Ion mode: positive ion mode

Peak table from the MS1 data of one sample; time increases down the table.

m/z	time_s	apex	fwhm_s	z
149.027	695	4.8e1	4	-
140.954	695	4.3e1	10	-
478.295	696	6.7e1	5	-
142.992	697	4.7e1	9	-
186.982	697	7.0e1	8	-
140.992	698	1.1e2	4	-
521.349	700	7.2e1	3	-
507.207	700	4.7e1	9	1
137.967	701	4.2e1	80	-
139.990	702	8.4e1	97	-
433.275	702	5.4e1	23	-
177.058	704	4.8e1	7	-
339.288	704	6.2e1	4	-
583.419	704	4.4e1	16	-
186.982	705	6.8e1	24	1
397.386	706	1.0e2	55	-
100.961	706	4.2e1	25	-
101.508	707	1.1e2	516	-
507.212	707	4.3e1	5	-
339.293	707	7.9e1	4	-
177.056	707	6.2e1	43	-
339.288	710	5.3e1	4	-
140.952	711	4.5e1	15	-
149.027	711	4.6e1	6	-
221.119	713	4.6e1	20	-
140.994	715	1.0e2	16	-
397.389	715	8.5e1	4	-
140.956	716	4.5e1	12	-
277.182	716	1.3e2	28	1
140.997	717	8.5e1	8	-
498.354	717	6.5e1	17	-
703.300	717	4.8e1	7	-
203.109	718	5.2e1	11	-
276.630	718	4.2e1	10	-
703.311	718	4.3e1	7	-
243.886	719	9.7e1	114	-
245.884	720	4.7e1	13	-
142.993	720	4.7e1	30	-
277.184	726	1.0e2	7	-
186.983	728	6.1e1	44	-
480.312	730	4.5e1	9	-
701.293	730	4.1e1	9	-
430.251	731	9.3e1	4	-
498.346	731	6.1e1	5	-
687.292	731	5.1e1	3	-
674.285	731	4.9e1	4	-
703.301	732	5.4e1	13	-
657.267	733	6.6e1	5	-
243.212	733	4.1e1	6	-
309.208	733	6.0e1	7	-
229.145	734	4.3e1	7	-
261.223	734	2.0e2	18	-
485.209	734	7.7e1	7	-
950.420	734	6.9e1	6	-
719.305	734	4.9e1	7	-
522.361	735	1.6e2	23	-
951.433	735	8.1e1	12	-
893.507	735	1.6e2	11	-
383.259	735	5.2e1	8	-
449.258	735	4.5e1	4	-
269.178	736	5.0e1	9	-
633.422	736	4.4e1	6	1
506.173	736	9.3e1	30	-
687.300	736	6.1e1	9	-
430.246	737	9.9e1	11	-
894.507	737	8.5e1	7	-
498.356	737	6.8e1	10	-
485.203	737	6.4e1	5	-
140.993	737	1.0e2	8	-
603.105	737	8.1e1	30	-
950.435	737	7.3e1	31	-
542.181	737	6.4e1	37	1
705.310	737	5.8e1	9	-
690.303	738	4.6e1	16	-
469.237	738	1.3e2	36	-
244.953	738	1.2e2	14	-
583.208	738	7.1e1	23	-
507.175	738	6.3e1	32	-
229.145	739	4.1e1	3	-
523.363	739	5.7e1	9	-
243.890	740	7.4e1	5	-
139.989	740	7.3e1	72	-
703.297	740	4.8e1	13	-
504.177	740	1.8e2	37	-
337.270	740	7.2e1	30	-
470.237	740	4.1e1	7	-
205.089	741	6.1e1	11	-
605.102	741	5.9e1	18	-
477.127	741	4.3e1	15	-
583.202	741	6.4e1	4	-
140.996	742	7.6e1	9	-
243.214	742	4.1e1	7	-
140.991	743	9.9e1	4	-
686.309	743	4.8e1	5	-
279.159	743	1.2e2	8	-
205.086	743	7.5e1	5	1
638.281	744	1.4e2	24	-
276.055	744	9.4e1	7	-
485.210	744	6.0e1	12	-
951.419	745	6.6e1	2	-
656.289	745	6.1e1	33	-
177.055	745	5.8e1	21	-
673.294	745	1.1e2	29	-
655.287	745	6.7e1	18	-
219.994	745	5.2e1	23	-
269.176	745	5.0e1	10	-
381.086	745	5.0e1	25	-
633.417	746	4.9e1	33	-
278.052	746	4.6e1	26	-
689.293	746	9.5e1	27	-
671.281	747	8.7e1	29	-
657.285	747	6.6e1	10	-
705.307	747	4.2e1	4	-
285.174	748	8.9e1	5	-
309.208	748	6.3e1	21	-
294.245	748	5.4e1	5	-
262.227	748	4.6e1	27	-
950.421	749	6.2e1	8	-
276.056	749	8.8e1	19	-
408.267	751	6.2e1	3	-
294.241	751	5.0e1	7	-
133.976	752	5.8e1	16	-
448.255	752	1.5e2	5	-
285.173	753	8.1e1	14	-
309.206	753	5.2e1	7	-
597.496	753	6.3e1	12	-
875.494	753	4.4e1	8	-
112.518	753	4.3e1	16	-
252.087	754	7.6e1	37	-
605.097	755	6.1e1	10	1
952.422	756	4.4e1	22	-
705.307	756	5.2e1	7	-
294.246	756	4.6e1	9	-
261.222	758	1.7e2	20	-
140.991	758	9.8e1	5	-
573.496	758	4.3e1	18	-
243.213	758	4.3e1	15	-
485.210	759	5.7e1	7	-
949.430	759	1.5e2	33	-
893.511	759	1.3e2	8	1
951.425	759	8.2e1	13	-
672.284	759	4.2e1	25	-
410.282	760	6.8e1	5	-
605.099	760	6.0e1	9	-
506.178	760	7.9e1	10	-
687.301	760	6.3e1	9	-
262.224	760	4.2e1	10	-
244.955	761	1.1e2	26	-
686.303	761	7.4e1	9	-
657.296	761	4.6e1	12	-
309.207	761	6.1e1	4	-
205.088	761	6.1e1	18	-
219.990	761	4.2e1	6	-
950.428	762	7.0e1	4	-
673.296	762	6.9e1	11	-
709.484	762	5.0e1	8	-
140.975	763	4.4e1	5	-
571.474	763	4.2e1	8	-
408.269	764	1.8e2	24	-
140.997	764	6.4e1	5	-
633.428	764	4.7e1	4	-
285.169	765	6.9e1	4	-
294.246	766	5.1e1	3	-
111.521	766	5.9e1	11	-
245.885	766	4.8e1	9	-
112.017	767	1.8e2	17	-
407.263	767	5.9e1	8	-
657.285	767	4.1e1	5	-
243.888	768	8.7e1	4	-
391.278	769	5.0e1	14	-
407.260	769	6.8e1	31	-
687.300	771	4.3e1	10	-
634.451	772	6.2e1	4	-
186.986	772	5.9e1	4	-
686.306	772	4.7e1	9	-
634.446	773	7.8e1	24	-
571.471	773	4.2e1	3	-
141.985	774	4.3e1	7	-
177.056	775	6.3e1	38	-
140.997	776	7.8e1	9	-
656.285	776	4.6e1	3	-
573.484	776	4.7e1	7	-
186.983	777	6.1e1	8	-
597.487	777	6.5e1	4	-
633.420	778	5.0e1	10	-
641.302	778	6.7e1	8	-
678.486	778	4.9e1	12	-
622.291	778	4.7e1	12	-
335.260	779	7.7e1	13	-
140.992	779	9.5e1	7	-
546.407	779	5.0e1	11	-
507.342	779	4.9e1	9	-
571.483	780	5.4e1	7	-
639.283	781	5.6e1	4	-
590.434	781	4.9e1	11	-
624.295	781	4.8e1	8	-
140.999	782	6.4e1	7	-
656.306	782	5.9e1	4	-
597.496	783	7.4e1	18	-
502.379	783	4.4e1	6	-
182.964	785	1.2e2	180	-
245.882	785	5.3e1	20	-
507.327	785	4.4e1	4	-
633.418	786	5.2e1	15	-
710.494	787	4.2e1	7	-
243.886	788	1.0e2	51	-
353.272	793	1.4e2	20	1
624.276	793	7.1e1	17	-
507.339	793	5.6e1	8	-
546.411	794	4.2e1	3	-
623.275	795	1.4e2	12	-
641.301	795	9.8e1	13	-
186.983	795	6.6e1	39	-
621.278	795	1.2e2	20	-
622.278	795	1.2e2	18	-
675.290	795	6.8e1	4	-
690.299	796	5.8e1	5	-
637.273	796	1.6e2	19	-
640.293	797	2.2e2	23	-
598.496	797	4.2e1	4	-
392.274	797	1.0e2	11	-
571.483	797	4.4e1	2	-
393.279	798	8.5e1	7	-
653.283	798	4.8e1	3	-
638.280	799	1.4e2	19	-
140.991	799	9.9e1	19	-
641.290	799	8.4e1	9	-
654.278	799	4.9e1	9	-
732.560	800	4.2e1	6	-
615.411	801	5.1e1	24	-
653.278	801	4.9e1	14	-
393.282	804	7.2e1	10	-
177.056	804	6.4e1	65	-
674.296	804	6.7e1	18	-
689.293	805	1.3e2	21	-
672.286	805	9.0e1	14	-
277.240	805	6.2e1	6	-
221.175	805	4.2e1	4	-
278.246	806	9.3e1	6	-
633.414	806	6.7e1	7	-
688.290	806	4.8e1	8	-
690.294	806	6.4e1	20	-
278.250	807	1.1e2	11	-
243.886	807	1.1e2	35	-
671.282	807	1.5e2	19	-
392.276	807	9.2e1	9	-
687.283	807	7.0e1	14	-
755.455	808	4.3e1	9	-
245.882	809	4.9e1	25	-
732.566	809	4.5e1	5	-
673.293	809	1.5e2	25	-
140.995	809	8.1e1	5	-
654.285	810	4.1e1	5	-
641.296	811	6.5e1	3	-
571.476	811	5.9e1	10	-
703.289	811	4.3e1	8	-
688.290	811	4.2e1	4	-
617.424	813	4.7e1	6	-
238.204	813	5.4e1	6	-
186.981	813	4.8e1	4	-
598.495	813	4.7e1	21	-
139.990	814	6.4e1	36	-
524.378	815	7.9e1	18	-
690.305	815	4.2e1	5	-
606.254	815	9.0e1	16	-
709.489	815	7.7e1	36	1
277.240	815	5.0e1	11	-
732.573	817	4.4e1	6	-
615.418	818	5.2e1	6	-
238.200	819	5.6e1	6	-
313.271	819	4.8e1	9	-
710.482	819	4.2e1	14	-
111.520	820	4.6e1	4	-
245.882	821	4.5e1	13	-
654.274	821	7.4e1	8	-
732.564	822	4.6e1	6	-
671.280	822	1.4e2	16	-
623.291	823	4.9e1	3	1
243.885	823	9.4e1	15	1
571.481	824	6.2e1	8	-
755.462	824	6.0e1	3	-
705.284	824	4.5e1	11	1
704.310	824	4.2e1	5	-
608.263	824	1.8e2	7	1
705.296	824	4.6e1	7	-
238.200	825	5.6e1	6	-
669.278	825	4.8e1	3	-
654.269	826	5.8e1	6	-
658.287	827	4.4e1	4	-
732.571	828	4.6e1	5	-
755.455	828	5.7e1	5	-
573.485	828	5.6e1	6	-
669.293	828	5.5e1	5	-
688.310	829	4.5e1	7	-
618.434	830	6.6e1	6	-
280.265	830	5.4e1	5	-
633.417	831	1.7e2	6	-
723.433	831	4.2e1	4	-
665.412	831	5.3e1	4	-
140.988	832	7.3e1	6	-
399.254	832	4.9e1	7	-
632.415	833	5.4e1	8	-
383.259	833	6.7e1	7	-
313.274	833	4.8e1	13	-
707.468	835	4.8e1	3	-
632.407	836	6.2e1	5	-
710.494	836	4.7e1	7	-
670.301	837	1.7e2	16	-
618.431	837	7.7e1	11	-
573.494	837	7.0e1	10	-
571.472	837	5.9e1	2	1
703.302	837	1.2e2	24	-
509.184	838	5.0e1	7	-
719.294	838	4.7e1	10	-
658.304	838	5.0e1	10	-
688.314	838	4.4e1	8	-
640.296	839	6.3e1	4	-
704.305	839	6.1e1	6	-
658.290	839	4.4e1	12	-
616.420	839	1.2e2	12	-
169.029	839	5.2e1	3	-
264.239	839	5.0e1	8	-
391.285	839	4.2e1	8	-
613.479	839	4.1e1	8	-
600.421	840	1.3e2	9	1
244.955	840	9.6e1	21	-
732.574	840	4.5e1	6	-
756.464	840	4.3e1	10	-
335.156	841	9.8e1	10	-
687.302	841	8.6e1	18	-
731.471	841	4.3e1	8	-
609.418	841	4.6e1	10	-
480.311	842	7.6e1	7	-
956.447	842	6.2e1	4	1
393.283	842	4.4e1	10	-
855.511	842	4.2e1	6	-
487.225	842	1.5e2	19	-
280.239	842	1.3e2	13	-
509.190	842	4.9e1	6	-
731.459	842	4.5e1	9	-
669.282	843	7.5e1	9	-
688.300	843	5.2e1	5	-
494.329	843	1.2e2	11	-
544.195	844	6.1e1	37	-
409.101	844	4.4e1	4	-
623.297	844	6.5e1	13	-
433.273	844	6.5e1	6	-
732.560	844	5.6e1	11	-
261.221	844	5.5e1	6	-
245.228	844	5.1e1	9	-
1053.401	844	4.3e1	4	-
242.958	845	2.2e2	47	-
687.294	845	7.5e1	3	-
399.304	845	5.8e1	5	-
606.122	845	5.4e1	10	-
352.330	845	4.5e1	5	-
571.480	845	5.9e1	4	-
229.145	845	4.1e1	9	-
480.312	846	1.0e2	27	-
451.277	846	7.0e1	11	-
169.027	846	6.4e1	56	-
264.242	846	5.8e1	18	-
777.439	846	5.3e1	7	-
772.485	846	4.2e1	6	-
549.338	846	4.2e1	6	-
607.286	846	4.0e1	5	-
689.298	846	4.9e1	12	-
451.286	847	7.9e1	14	-
269.177	847	7.2e1	23	-
707.463	847	5.6e1	6	-
261.225	847	4.9e1	7	-
533.356	847	4.4e1	6	-
229.142	847	4.2e1	4	-
635.419	847	5.3e1	4	-
573.499	847	4.8e1	4	-
597.492	848	1.5e2	40	-
605.118	848	1.3e2	34	-
472.255	848	1.2e2	15	-
337.155	848	7.7e1	13	-
650.426	848	6.6e1	7	-
731.466	848	5.7e1	11	-
177.054	848	5.6e1	7	-
423.112	848	4.3e1	13	-
880.535	848	4.1e1	8	-
955.456	848	1.5e2	30	-
1053.381	848	5.3e1	15	1
181.124	848	4.4e1	8	-
244.953	849	9.0e1	20	-
665.410	849	6.6e1	16	1
477.218	849	5.4e1	3	-
181.121	849	4.8e1	11	-
954.460	849	1.5e2	31	-
649.415	849	1.1e2	17	-
451.283	849	8.2e1	7	-
657.300	849	7.2e1	8	-
585.221	849	7.2e1	8	-
433.266	849	6.3e1	10	-
583.414	849	5.9e1	6	-
391.283	849	4.4e1	18	-
467.284	849	4.3e1	15	-
